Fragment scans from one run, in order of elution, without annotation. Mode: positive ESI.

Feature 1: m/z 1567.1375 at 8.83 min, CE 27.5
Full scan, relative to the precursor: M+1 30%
strong (>30%): 184.074
medium (5-30%): 185.077
weak (<5%): 186.078

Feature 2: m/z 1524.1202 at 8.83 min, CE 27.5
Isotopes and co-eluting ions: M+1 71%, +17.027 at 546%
strong (>30%): 184.074

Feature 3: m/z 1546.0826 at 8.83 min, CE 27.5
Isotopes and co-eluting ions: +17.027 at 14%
strong (>30%): 184.074
weak (<5%): 782.571

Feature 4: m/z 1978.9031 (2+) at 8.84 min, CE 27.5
strong (>30%): 621.487 622.490 745.480 804.554 805.559
medium (5-30%): 599.504 623.496 746.484 806.556
weak (<5%): 600.513 747.486

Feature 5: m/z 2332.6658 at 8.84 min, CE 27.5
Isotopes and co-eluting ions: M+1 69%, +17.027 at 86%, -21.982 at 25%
strong (>30%): 184.074
medium (5-30%): 198.090 621.487 622.490 745.476 782.570 804.558
weak (<5%): 185.077 805.559

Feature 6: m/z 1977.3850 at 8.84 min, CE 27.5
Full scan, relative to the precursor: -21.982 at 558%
strong (>30%): 621.488 745.483 804.554
medium (5-30%): 146.982 184.074 198.089 599.506 622.492 746.486 805.562
weak (<5%): 407.002 478.329 605.901 644.893 796.590 895.688 1200.983 1265.322

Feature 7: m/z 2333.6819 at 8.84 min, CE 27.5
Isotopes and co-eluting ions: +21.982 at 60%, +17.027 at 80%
strong (>30%): 184.074
medium (5-30%): 621.489 622.491 745.482 782.579 804.562 805.556
weak (<5%): 185.077 198.088

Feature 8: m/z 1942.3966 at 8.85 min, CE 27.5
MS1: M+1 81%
strong (>30%): 184.074
medium (5-30%): 146.981 621.488 622.491 745.482 804.556
weak (<5%): 782.566

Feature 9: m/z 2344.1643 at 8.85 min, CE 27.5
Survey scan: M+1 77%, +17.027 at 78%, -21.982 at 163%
strong (>30%): 184.074 621.487 745.480 804.555
medium (5-30%): 198.090 549.488 597.483 622.487 688.685 746.489 754.540 782.573 805.561 1333.597 2314.163
weak (<5%): 557.636

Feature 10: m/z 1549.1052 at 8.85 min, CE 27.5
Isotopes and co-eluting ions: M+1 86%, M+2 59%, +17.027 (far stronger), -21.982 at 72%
strong (>30%): 184.074
medium (5-30%): 185.078

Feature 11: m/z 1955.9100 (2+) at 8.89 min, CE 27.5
strong (>30%): 782.572 783.576
medium (5-30%): 621.488 622.487 745.477 746.485 804.554 805.558 1564.126 1565.126
weak (<5%): 796.594 806.565 1566.104

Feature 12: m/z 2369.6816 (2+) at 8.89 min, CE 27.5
strong (>30%): 621.487 622.491 745.481 804.554 805.557
medium (5-30%): 599.504 623.495 647.507 746.485 782.565 806.557 1587.109
weak (<5%): 796.586 830.575 1586.120

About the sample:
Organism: Mus musculus
Acquired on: Thermo Q Exactive Orbitrap
This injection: material: blood plasma; treatment: dimethyl fumarate; medium: linoleic acid-enriched diet; diet: LA; sample source: Plasma; chromatography: Reversed phase; Thermo Acclaim C30 (150 x 2.1mm,3um)
Project: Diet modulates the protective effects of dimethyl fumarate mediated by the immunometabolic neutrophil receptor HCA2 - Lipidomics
